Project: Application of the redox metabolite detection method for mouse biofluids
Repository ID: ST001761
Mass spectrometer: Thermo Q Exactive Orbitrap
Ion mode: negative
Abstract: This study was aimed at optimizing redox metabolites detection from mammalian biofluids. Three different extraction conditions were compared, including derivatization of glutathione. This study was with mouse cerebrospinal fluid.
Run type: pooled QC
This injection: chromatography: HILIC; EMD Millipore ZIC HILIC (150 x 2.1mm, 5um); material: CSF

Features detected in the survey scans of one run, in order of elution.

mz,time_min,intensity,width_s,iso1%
223.134,9.24,3.0e4,12,-
407.045,9.24,2.8e4,3,-
108.046,9.24,2.1e4,6,-
109.029,9.24,1.8e4,6,-
432.968,9.24,1.8e4,6,-
240.059,9.24,1.7e4,5,-
257.239,9.24,1.6e4,17,-
593.037,9.26,3.2e4,8,52
395.009,9.26,2.8e4,11,-
395.021,9.26,1.7e5,13,14
199.983,9.26,2.1e4,9,-
297.243,9.26,2.1e4,6,-
135.945,9.26,2.0e4,29,-
262.153,9.26,2.0e4,20,-
250.978,9.28,2.7e4,15,-
430.982,9.28,1.8e4,6,-
394.965,9.29,1.6e5,3,-
343.076,9.29,5.3e4,9,-
220.147,9.29,4.4e4,18,-
252.964,9.29,2.8e4,11,-
105.936,9.29,2.5e4,12,-
541.089,9.29,2.1e4,6,-
197.155,9.29,2.0e4,26,-
417.003,9.29,1.8e4,9,-
224.028,9.29,1.7e4,20,-
144.030,9.29,1.6e4,11,-
227.129,9.29,1.6e4,6,-
412.973,9.29,1.6e4,9,-
167.044,9.31,1.0e5,12,-
206.989,9.31,3.8e4,15,-
182.009,9.31,3.1e4,14,-
358.929,9.31,2.5e4,11,-
270.975,9.31,2.1e4,12,-
183.139,9.31,1.9e4,24,-
305.978,9.31,1.9e4,20,-
112.999,9.31,1.6e4,12,-
169.098,9.31,1.6e4,18,-
114.936,9.31,1.6e4,6,-
276.992,9.34,1.0e5,10,-
207.036,9.34,4.6e4,8,-
88.040,9.34,3.7e4,26,-
154.087,9.34,3.5e4,133,-
273.008,9.34,3.2e4,5,-
332.965,9.34,2.4e4,3,-
77.970,9.34,2.1e4,11,-
251.165,9.34,2.0e4,4,-
464.991,9.34,2.0e4,9,-
152.043,9.34,2.0e4,26,-
97.029,9.34,1.5e4,6,-
111.020,9.36,2.7e4,41,-
201.113,9.36,2.2e4,18,-
294.180,9.36,2.1e4,15,-
139.076,9.36,1.9e4,11,-
123.056,9.36,1.9e4,32,-
241.057,9.36,1.6e4,9,-
178.096,9.39,3.6e4,266,-
123.902,9.39,2.8e4,26,-
134.047,9.39,2.8e4,20,-
318.936,9.39,1.7e4,17,-
130.051,9.39,1.5e4,15,-
306.985,9.41,7.3e4,5,-
175.017,9.41,6.4e4,11,-
295.885,9.41,6.1e4,22,-
297.883,9.41,4.1e4,27,-
257.982,9.41,3.6e4,3,-
185.118,9.41,3.4e4,88,-
591.944,9.41,3.1e4,20,-
254.015,9.41,2.9e4,17,-
458.903,9.41,2.4e4,20,-
547.953,9.41,2.2e4,17,-
123.009,9.41,2.0e4,76,-
166.066,9.41,1.8e4,15,-
324.953,9.43,2.0e4,6,-
341.109,9.44,3.9e4,14,-
143.035,9.44,2.5e4,23,-
166.044,9.44,2.3e4,36,-
130.015,9.44,2.2e4,24,-
192.023,9.44,2.1e4,15,-
123.045,9.44,2.0e4,12,-
168.013,9.44,1.9e4,8,-
142.999,9.44,1.8e4,11,-
212.075,9.44,1.7e4,15,-
297.244,9.44,1.7e4,5,-
186.115,9.44,1.6e4,8,-
89.061,9.44,1.6e4,11,-
215.093,9.44,1.6e4,6,-
239.202,9.46,2.9e4,4,-
173.119,9.46,1.7e4,21,-
126.020,9.46,1.7e4,18,-
77.970,9.46,1.6e4,9,-
134.047,9.49,2.3e4,11,-
94.984,9.49,2.0e4,9,-
460.901,9.49,1.7e4,5,-
223.076,9.49,1.7e4,10,-
257.981,9.51,4.5e4,3,-
211.134,9.51,2.5e4,20,-
121.066,9.51,1.9e4,6,-
148.033,9.51,1.9e4,15,-
173.046,9.51,1.6e4,12,-
234.933,9.51,1.5e4,8,-
306.986,9.53,5.3e4,3,-
221.182,9.54,3.3e4,5,-
360.889,9.54,2.2e4,21,-
197.097,9.54,1.6e4,40,-
238.889,9.56,2.7e4,27,-
394.851,9.56,2.7e4,38,-
221.118,9.56,2.4e4,13,-
236.174,9.56,1.9e4,4,-
192.103,9.56,1.8e4,20,-
362.855,9.56,1.6e4,4,-
225.186,9.59,2.6e4,19,-
138.942,9.59,2.5e4,42,-
197.958,9.62,2.3e4,26,-
350.870,9.62,2.1e4,23,-
75.045,9.62,1.6e4,20,-
137.036,9.64,4.0e4,98,-
174.041,9.64,3.5e4,18,-
310.878,9.64,3.4e4,29,-
213.143,9.64,2.9e4,36,-
148.962,9.64,2.5e4,14,-
268.924,9.64,2.5e4,19,-
108.022,9.64,1.8e4,8,-
89.043,9.64,1.6e4,18,-
130.051,9.64,1.6e4,6,-
94.030,9.64,1.5e4,17,-
166.054,9.67,9.8e4,334,-
152.989,9.67,7.2e4,36,-
294.904,9.67,6.3e4,38,-
152.060,9.67,4.6e4,12,-
144.976,9.67,2.7e4,40,-
134.047,9.67,2.6e4,8,-
165.997,9.67,2.4e4,24,-
191.129,9.67,2.2e4,32,-
127.999,9.67,2.2e4,12,-
94.038,9.67,2.1e4,32,-
96.009,9.67,2.0e4,36,-
416.843,9.67,1.8e4,9,-
163.025,9.67,1.6e4,6,-
211.145,9.67,1.6e4,11,-
334.896,9.69,4.7e4,35,-
262.908,9.69,8.5e4,37,-
166.023,9.69,2.3e4,180,-
187.061,9.69,2.3e4,38,-
77.970,9.69,1.8e4,18,-
296.883,9.69,1.6e4,7,-
109.029,9.69,1.6e4,9,-
142.999,9.69,1.5e4,21,-
246.930,9.72,6.6e4,40,-
244.906,9.72,5.4e4,34,-
104.035,9.72,3.4e4,18,-
400.869,9.72,3.0e4,26,-
211.134,9.72,2.7e4,17,-
163.077,9.72,2.3e4,46,-
288.887,9.72,2.0e4,26,-
156.955,9.72,1.9e4,27,-
434.843,9.72,1.8e4,33,-
74.025,9.72,1.8e4,21,-
344.854,9.72,1.7e4,37,-
150.938,9.72,1.7e4,12,-
188.955,9.72,1.6e4,17,-
167.108,9.72,1.6e4,12,-
120.996,9.74,2.0e4,41,-
134.961,9.74,1.8e4,30,-
126.020,9.74,1.5e4,6,-
396.961,9.77,4.1e4,4,-
261.073,9.77,2.2e4,6,-
406.903,9.77,2.1e4,5,-
134.047,9.77,2.1e4,6,-
103.999,9.77,2.1e4,35,-
212.002,9.77,2.0e4,6,-
346.878,9.77,2.0e4,10,-
314.886,9.77,1.9e4,14,-
166.066,9.77,1.9e4,23,-
154.960,9.77,1.9e4,17,-
135.945,9.77,1.8e4,19,-
292.891,9.77,1.6e4,6,-
96.977,9.79,1.2e5,15,-
232.925,9.79,5.3e4,6,-
152.044,9.79,2.2e4,22,-
121.041,9.79,2.1e4,68,-
174.955,9.79,2.0e4,23,-
97.029,9.79,1.7e4,14,-
297.244,9.79,1.7e4,6,-
358.881,9.79,1.6e4,14,-
169.135,9.79,1.6e4,15,-
298.914,9.82,5.1e4,40,-
169.087,9.82,4.3e4,39,-
183.139,9.82,2.3e4,35,-
336.899,9.82,2.3e4,3,-
280.207,9.82,2.1e4,16,-
352.895,9.82,1.7e4,21,-
321.895,9.82,1.7e4,6,-
72.970,9.82,1.7e4,8,-
312.914,9.84,3.1e4,36,-
199.134,9.84,2.2e4,26,-
173.118,9.84,1.9e4,14,-
127.999,9.84,1.9e4,14,-
426.861,9.84,1.8e4,18,-
224.028,9.84,1.6e4,11,-
197.118,9.84,1.5e4,8,-
116.072,9.84,1.5e4,8,-
257.981,9.87,8.2e4,6,-
137.041,9.87,4.0e4,11,-
381.981,9.87,2.6e4,18,-
249.171,9.87,2.6e4,3,-
306.897,9.87,2.4e4,16,-
240.059,9.87,2.1e4,8,-
166.957,9.89,2.5e4,17,-
256.890,9.89,2.5e4,24,-
103.999,9.89,2.1e4,11,-
286.921,9.89,2.0e4,11,-
126.092,9.89,1.8e4,14,-
211.145,9.89,1.8e4,8,-
312.902,9.89,1.6e4,24,-
126.020,9.89,1.5e4,8,-
130.096,9.89,1.5e4,6,-
426.955,9.92,4.0e4,28,-
171.007,9.92,2.2e4,15,-
227.129,9.92,1.9e4,11,-
112.999,9.92,1.8e4,27,-
239.140,9.92,1.7e4,6,-
275.935,9.92,1.7e4,8,-
220.147,9.94,4.2e4,6,-
134.047,9.94,2.3e4,13,-
241.057,9.94,1.9e4,5,-
74.025,9.94,1.8e4,7,-
182.964,9.94,1.6e4,11,-
80.012,9.94,1.6e4,13,-
254.919,9.97,1.9e4,6,-
340.948,9.97,1.6e4,6,-
111.028,9.97,1.5e4,12,-
394.965,9.99,9.5e4,4,17
578.960,9.99,5.8e4,19,27
148.962,9.99,2.6e4,52,-
197.155,9.99,1.9e4,49,-
89.061,9.99,1.7e4,37,-
269.212,9.99,1.6e4,16,-
247.170,9.99,1.6e4,15,-
313.078,9.99,1.5e4,10,-
119.035,10.03,2.7e4,46,-
172.970,10.03,1.9e4,34,-
262.153,10.03,1.6e4,10,-
197.118,10.03,1.6e4,11,-
130.999,10.07,5.3e4,31,-
166.044,10.07,2.6e4,34,-
306.969,10.07,2.6e4,14,-
313.004,10.07,2.6e4,20,-
168.013,10.07,2.0e4,60,-
208.947,10.07,2.0e4,11,-
270.992,10.07,1.9e4,17,-
383.047,10.07,1.9e4,23,-
123.056,10.07,1.8e4,35,-
156.955,10.07,1.7e4,18,-
212.002,10.07,1.6e4,9,-
334.940,10.07,1.5e4,26,-
102.028,10.07,1.5e4,11,-
192.973,10.10,1.4e5,30,-
213.002,10.10,7.3e4,29,-
390.982,10.10,4.6e4,15,-
294.994,10.10,3.8e4,19,-
298.937,10.10,3.4e4,33,-
130.087,10.10,2.2e4,22,-
192.103,10.10,2.0e4,20,-
274.104,10.10,1.9e4,11,-
130.096,10.10,1.6e4,24,-
442.962,10.10,1.6e4,20,-
365.011,10.10,1.6e4,18,-
441.050,10.10,1.5e4,19,-
164.057,10.14,5.9e4,30,-
184.977,10.14,2.8e4,27,-
388.972,10.14,2.4e4,20,-
251.017,10.14,2.3e4,15,-
361.039,10.14,2.2e4,15,-
151.001,10.14,2.1e4,21,-
168.999,10.14,2.0e4,19,-
256.966,10.14,1.8e4,15,-
212.075,10.14,1.7e4,47,-
231.000,10.14,1.6e4,11,-
394.954,10.14,1.5e4,23,-
252.994,10.16,8.6e4,27,-
209.030,10.17,1.6e5,26,9
343.029,10.17,5.8e4,17,-
164.981,10.17,3.4e4,32,-
367.052,10.17,3.3e4,23,-
246.977,10.17,2.9e4,29,-
328.951,10.17,2.8e4,17,-
234.984,10.17,2.5e4,25,-
141.056,10.17,2.0e4,93,-
126.020,10.17,1.9e4,13,-
103.999,10.17,1.6e4,26,-
220.968,10.17,1.6e4,14,-
405.029,10.19,7.1e4,17,-
423.040,10.19,5.7e4,16,17
286.970,10.19,3.9e4,26,-
304.989,10.21,3.7e4,14,-
281.028,10.21,3.6e4,17,-
366.990,10.21,2.8e4,10,-
258.945,10.21,1.9e4,13,-
72.993,10.21,1.8e4,18,-
207.103,10.21,1.7e4,20,-
368.009,10.21,1.5e4,21,-
83.014,10.25,6.2e4,44,-
318.966,10.25,5.0e4,27,-
117.056,10.25,3.2e4,20,-
221.118,10.28,1.8e4,19,-
207.139,10.28,1.7e4,26,-
201.077,10.28,1.6e4,15,-
112.988,10.28,1.6e4,9,-
373.063,10.28,1.5e4,15,-
212.002,10.28,1.5e4,9,-
380.048,10.32,2.8e4,23,-
159.103,10.32,2.6e4,187,-
94.030,10.32,2.1e4,22,-
165.997,10.32,2.0e4,40,-
130.051,10.32,1.8e4,23,-
143.035,10.32,1.8e4,35,-
97.030,10.32,1.7e4,31,-
173.046,10.32,1.7e4,26,-
186.115,10.32,1.6e4,13,-
169.087,10.36,3.9e4,13,-
126.092,10.36,1.9e4,39,-
108.046,10.39,2.3e4,20,-
145.087,10.39,2.0e4,24,-
139.040,10.39,1.6e4,11,-
257.981,10.43,1.1e5,7,-
137.967,10.43,3.0e4,11,-
103.004,10.43,2.6e4,20,-
134.961,10.43,2.1e4,39,-
130.087,10.43,1.9e4,9,-
224.028,10.43,1.7e4,13,-
190.919,10.43,1.5e4,28,-
238.889,10.50,2.6e4,26,-
94.977,10.50,2.2e4,9,-
150.938,10.50,1.6e4,20,-
183.139,10.50,1.6e4,9,-
94.993,10.54,5.0e4,56,-
166.958,10.54,2.6e4,24,-
268.924,10.54,2.5e4,7,-
227.129,10.54,2.1e4,7,-
155.947,10.54,1.8e4,18,-
173.118,10.54,1.6e4,24,-
167.108,10.54,1.5e4,31,-
247.931,10.54,1.5e4,5,-
257.981,10.56,1.1e5,7,-
198.986,10.58,3.1e4,22,-
108.022,10.58,1.9e4,33,-
94.038,10.58,1.9e4,53,-
130.095,10.58,1.8e4,18,-
123.056,10.58,1.6e4,13,-
126.020,10.58,1.6e4,15,-
296.883,10.58,1.5e4,28,-
262.908,10.61,1.1e5,28,-
96.977,10.61,9.9e4,13,-
334.896,10.61,5.1e4,28,-
133.014,10.61,4.4e4,20,-
400.869,10.61,2.8e4,34,-
350.871,10.61,2.0e4,22,-
344.854,10.61,1.9e4,14,-
86.025,10.61,1.9e4,46,-
434.844,10.61,1.8e4,13,-
197.082,10.61,1.8e4,13,-
297.917,10.61,1.7e4,22,-
169.135,10.61,1.6e4,31,-
234.933,10.61,1.6e4,23,-
172.917,10.61,1.6e4,20,-
346.878,10.61,1.6e4,33,-
122.968,10.65,1.4e5,111,-
95.980,10.65,1.4e5,20,-
138.020,10.65,1.3e5,26,-
198.954,10.65,7.6e4,391,-
182.010,10.65,3.3e4,33,-
138.942,10.65,2.3e4,28,-
273.073,10.65,1.9e4,11,-
158.976,10.65,1.9e4,22,-
336.869,10.65,1.6e4,9,-
196.936,10.65,1.5e4,15,-
119.050,10.69,4.7e4,153,-
169.098,10.69,2.0e4,22,-
212.075,10.69,1.9e4,37,-
96.960,10.69,1.8e4,11,-
168.949,10.69,1.6e4,13,-
151.051,10.69,1.6e4,24,-
111.009,10.72,1.7e5,68,5
185.118,10.72,3.4e4,13,-
173.118,10.72,2.7e4,9,-
233.191,10.72,2.4e4,8,-
221.118,10.72,2.3e4,14,-
197.155,10.72,2.2e4,15,-
191.129,10.72,1.8e4,81,-
288.887,10.72,1.7e4,11,-
125.024,10.72,1.7e4,11,-
169.087,10.76,4.0e4,22,-
152.044,10.76,2.5e4,26,-
155.947,10.76,2.1e4,18,-
183.139,10.76,2.0e4,18,-
120.996,10.76,1.6e4,13,-
390.919,10.78,1.8e4,18,-
161.046,10.80,4.3e4,35,-
358.881,10.80,1.6e4,26,-
290.971,10.83,9.0e4,24,-
